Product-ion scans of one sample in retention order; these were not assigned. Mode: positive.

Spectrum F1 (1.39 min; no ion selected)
626.410 100
708.367 74
680.367 55
736.449 41
627.416 39
681.411 38
710.431 31
709.353 31
730.383 31
682.415 27
480.268 21
731.499 19
513.210 19
706.536 17
652.484 15
651.517 14
529.328 14
737.453 14
734.545 13
628.394 13
637.478 13
816.438 13
481.265 12
712.523 12
679.497 11
655.336 11
654.268 11
501.253 10
723.475 9
711.491 9
758.197 8
683.450 8
633.583 8
732.424 8
722.459 8
484.467 7

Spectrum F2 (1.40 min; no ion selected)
626.333 100
680.362 84
708.427 53
730.353 48
627.363 42
681.343 35
480.343 28
682.393 28
710.486 28
529.219 25
709.431 23
654.265 23
736.410 20
734.442 16
706.406 16
513.248 16
731.366 12
737.387 12
722.460 12
637.408 11
711.404 10
651.435 10
481.269 9
816.492 9
758.443 8
633.497 8
702.451 8
703.279 8
817.642 8
694.451 8
718.452 7
732.460 7
501.135 6
720.755 6
728.235 6
762.589 6

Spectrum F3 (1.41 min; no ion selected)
708.417 100
626.349 88
680.390 60
709.406 53
480.234 49
627.331 37
706.434 33
710.327 29
730.411 28
681.436 27
651.440 27
682.361 24
513.220 21
736.501 21
529.308 18
530.357 17
711.381 15
734.392 14
637.412 13
723.257 12
722.500 12
683.410 11
655.379 11
654.355 11
816.481 10
731.357 10
737.551 10
652.390 10
756.424 9
732.407 8
679.309 8
728.387 8
704.467 7
707.617 7
666.341 7
694.448 7

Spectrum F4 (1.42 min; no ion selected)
626.363 100
680.395 79
708.403 75
480.271 74
627.294 47
682.462 42
529.247 36
709.404 34
710.488 31
736.438 30
706.237 25
681.333 24
513.244 23
731.318 20
730.376 17
651.550 17
816.362 16
711.514 14
732.387 14
734.470 13
654.360 12
637.265 12
722.539 11
633.318 10
790.549 10
792.558 10
683.445 10
758.501 9
613.169 9
628.219 8
514.241 8
501.177 8
743.415 7
818.501 7
653.427 7
652.369 7

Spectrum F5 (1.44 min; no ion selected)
626.362 100
708.426 73
680.381 58
709.426 36
730.504 27
627.408 27
513.184 26
681.418 25
529.233 24
710.465 22
480.243 20
682.410 19
652.503 19
816.519 15
654.434 15
651.368 15
711.404 15
732.270 14
722.539 13
736.401 12
758.376 11
706.377 11
737.275 10
731.383 9
637.406 8
735.641 8
733.635 8
620.448 6
707.273 6
678.566 6
762.413 6
683.360 6
692.623 6
754.442 5
530.517 5
619.560 5

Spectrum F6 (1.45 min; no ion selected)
626.375 100
680.294 76
708.411 73
480.269 38
529.364 30
627.342 29
709.417 27
736.503 25
682.318 24
730.386 22
681.268 20
651.425 14
818.453 14
737.364 14
710.389 14
706.527 13
764.629 13
816.462 13
654.389 13
707.395 12
513.168 10
628.470 10
652.204 10
694.450 9
734.388 9
733.529 8
633.550 7
692.912 7
732.518 7
731.272 7
637.348 6
702.328 6
515.703 6
653.443 6
585.084 6
792.561 5

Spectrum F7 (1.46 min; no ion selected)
626.360 100
708.387 79
680.386 65
627.366 46
709.409 35
529.256 31
480.282 30
730.381 25
681.461 25
710.486 23
654.414 22
682.528 21
736.506 20
513.188 18
816.428 17
737.370 17
651.465 14
732.349 13
722.563 13
711.474 12
734.447 11
683.248 11
706.386 11
817.553 10
764.342 9
652.406 9
649.546 9
501.249 8
731.607 8
678.442 8
750.520 7
655.382 7
758.388 7
530.088 7
707.385 6
702.475 6

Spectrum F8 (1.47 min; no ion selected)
626.322 100
708.399 97
680.452 59
627.219 32
709.364 30
513.183 29
730.424 29
736.359 27
480.304 23
681.435 22
529.196 20
682.450 19
651.441 18
734.490 16
711.339 14
710.448 13
706.393 13
816.455 12
728.531 11
792.517 11
683.417 11
628.022 11
731.387 10
716.395 9
744.342 9
514.170 8
654.539 8
707.352 8
652.444 8
758.506 8
729.502 7
732.528 7
746.576 6
819.395 6
735.592 6
733.561 6

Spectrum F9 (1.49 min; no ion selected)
626.358 100
680.383 60
708.398 58
681.369 34
710.433 31
706.264 30
480.311 28
627.298 27
682.430 24
513.173 22
736.455 20
730.391 20
529.256 18
654.345 18
735.370 14
709.456 13
651.501 11
734.467 11
711.481 10
633.401 10
733.403 10
817.475 10
652.285 9
722.377 9
731.360 8
653.400 8
628.362 8
759.577 8
707.556 7
678.419 7
732.590 7
754.564 7
649.454 7
758.584 6
772.169 6
637.277 6

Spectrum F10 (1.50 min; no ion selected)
626.392 100
680.337 99
708.413 82
480.314 44
627.435 34
736.348 34
709.461 30
681.412 30
682.393 28
513.176 27
710.461 24
529.191 23
702.415 19
706.464 19
731.457 18
754.365 17
816.492 16
651.413 15
730.326 14
683.379 12
628.506 12
734.459 11
733.543 11
481.408 10
694.395 10
652.180 10
817.387 9
735.454 9
649.630 9
732.315 8
758.397 8
744.357 8
711.501 8
737.375 8
818.430 8
535.167 7

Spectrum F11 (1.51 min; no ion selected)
626.343 100
708.407 89
680.398 67
730.439 42
736.369 41
480.274 36
627.346 35
682.351 34
731.432 34
709.434 32
710.372 31
737.399 22
529.207 21
681.382 20
816.344 20
722.541 15
706.533 13
530.230 13
651.379 13
734.601 12
711.429 11
669.874 10
678.314 10
513.293 10
707.165 10
733.410 9
654.388 9
666.413 9
501.121 9
535.280 8
762.374 8
735.524 7
718.657 7
758.546 7
817.702 7
715.638 6

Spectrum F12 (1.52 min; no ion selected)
626.324 100
708.437 73
680.441 50
480.310 31
627.221 24
709.475 23
682.408 21
730.389 20
736.503 20
681.459 19
710.451 16
513.277 14
529.199 12
702.413 12
754.543 12
654.561 12
628.261 11
683.430 10
706.461 10
652.458 9
731.504 9
679.668 8
778.538 8
711.459 7
707.443 7
722.470 7
733.130 7
764.366 6
481.381 6
734.464 6
723.511 6
765.339 6
737.458 5
637.393 5
816.668 5
638.391 5

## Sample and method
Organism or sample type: Mus musculus
MS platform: TSQ Altis
Material: cerebrum (brain)
Treatment: control diet (OpenStandard Diet)
This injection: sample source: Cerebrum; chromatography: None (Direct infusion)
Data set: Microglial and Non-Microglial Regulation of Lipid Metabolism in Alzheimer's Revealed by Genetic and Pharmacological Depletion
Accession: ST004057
